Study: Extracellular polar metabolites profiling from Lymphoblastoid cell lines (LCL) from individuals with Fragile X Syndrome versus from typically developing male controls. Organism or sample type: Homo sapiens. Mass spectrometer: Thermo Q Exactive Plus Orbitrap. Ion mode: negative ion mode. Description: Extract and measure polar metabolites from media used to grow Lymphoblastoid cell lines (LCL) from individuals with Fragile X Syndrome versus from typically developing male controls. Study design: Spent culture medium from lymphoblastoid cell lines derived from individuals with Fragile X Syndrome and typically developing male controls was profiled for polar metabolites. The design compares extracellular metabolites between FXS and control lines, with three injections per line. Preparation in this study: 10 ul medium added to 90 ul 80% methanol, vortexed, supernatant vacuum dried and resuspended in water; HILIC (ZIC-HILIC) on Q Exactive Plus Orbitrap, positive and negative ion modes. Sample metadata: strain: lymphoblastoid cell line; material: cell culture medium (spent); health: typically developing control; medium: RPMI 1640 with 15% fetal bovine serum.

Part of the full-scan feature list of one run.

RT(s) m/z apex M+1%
442 89.013 1.4e5 -
442 155.035 1.4e5 -
442 147.030 1.4e5 -
442 251.739 1.4e5 -
442 174.066 1.3e5 -
442 204.088 1.3e5 -
442 124.014 1.3e5 -
442 199.062 1.3e5 -
442 152.871 1.3e5 -
442 156.056 1.3e5 -
442 205.072 1.3e5 -
442 72.992 1.3e5 -
442 158.071 1.2e5 -
442 94.028 1.2e5 -
442 188.093 1.2e5 -
442 191.093 1.1e5 -
442 193.072 1.1e5 -
442 299.685 1.1e5 -
442 164.038 1.1e5 -
442 154.061 1.1e5 -
442 199.073 1.1e5 -
442 171.831 9.7e4 -
442 170.046 9.5e4 -
442 343.910 9.4e4 -
442 218.104 9.0e4 -
442 252.100 8.8e4 -
442 134.944 8.7e4 -
442 201.089 8.4e4 -
442 144.029 8.2e4 -
442 264.101 7.7e4 -
442 223.073 7.4e4 -
442 176.057 7.4e4 -
442 246.099 7.4e4 -
442 227.069 7.4e4 -
442 102.027 6.6e4 -
442 257.116 6.5e4 -
442 253.121 6.3e4 -
442 222.078 6.3e4 -
442 115.029 6.0e4 -
442 280.132 5.8e4 -
442 257.732 5.5e4 -
442 239.069 5.4e4 -
442 295.689 5.2e4 -
442 296.689 5.1e4 -
442 282.111 4.7e4 -
443 248.945 3.8e5 -
443 339.913 3.8e5 -
443 253.737 3.2e5 -
443 344.914 1.7e5 7
443 238.796 6.7e4 -
443 303.936 6.2e4 -
443 304.935 5.3e4 -
443 308.938 5.1e4 -
444 207.789 4.2e5 -
444 340.911 4.0e5 -
444 211.784 3.6e5 -
444 134.888 2.9e5 -
444 252.739 2.1e5 -
444 255.735 1.9e5 -
444 102.055 1.9e5 -
444 219.034 1.3e5 -
444 183.015 1.1e5 -
444 199.019 8.6e4 -
444 97.057 8.1e4 -
444 328.897 8.1e4 -
444 306.936 7.9e4 -
444 238.801 7.8e4 -
444 134.882 7.7e4 -
444 232.798 6.8e4 -
444 231.088 5.6e4 -
444 298.687 5.2e4 -
444 555.155 5.1e4 26
444 305.937 4.8e4 -
444 254.736 1.8e5 -
444 353.090 1.2e5 11
444 470.083 6.6e4 -
445 282.034 4.0e5 -
445 212.782 2.8e5 -
445 362.956 1.2e5 32
445 471.079 1.1e5 19
445 256.733 1.0e5 -
445 250.741 9.1e4 -
445 88.039 7.7e4 -
445 288.993 7.4e4 -
445 205.052 7.0e4 -
445 284.030 6.8e4 -
445 397.116 6.0e4 -
445 322.898 5.5e4 -
445 325.897 5.5e4 -
445 326.896 5.4e4 -
445 324.896 4.9e4 -
445 361.960 4.7e4 -
445 361.008 2.1e5 18
445 318.010 1.2e5 -
447 182.824 4.5e5 -
447 184.822 2.1e5 -
447 238.961 1.6e5 -
447 154.086 6.5e4 -
447 473.095 5.0e4 -
448 208.934 4.7e5 -
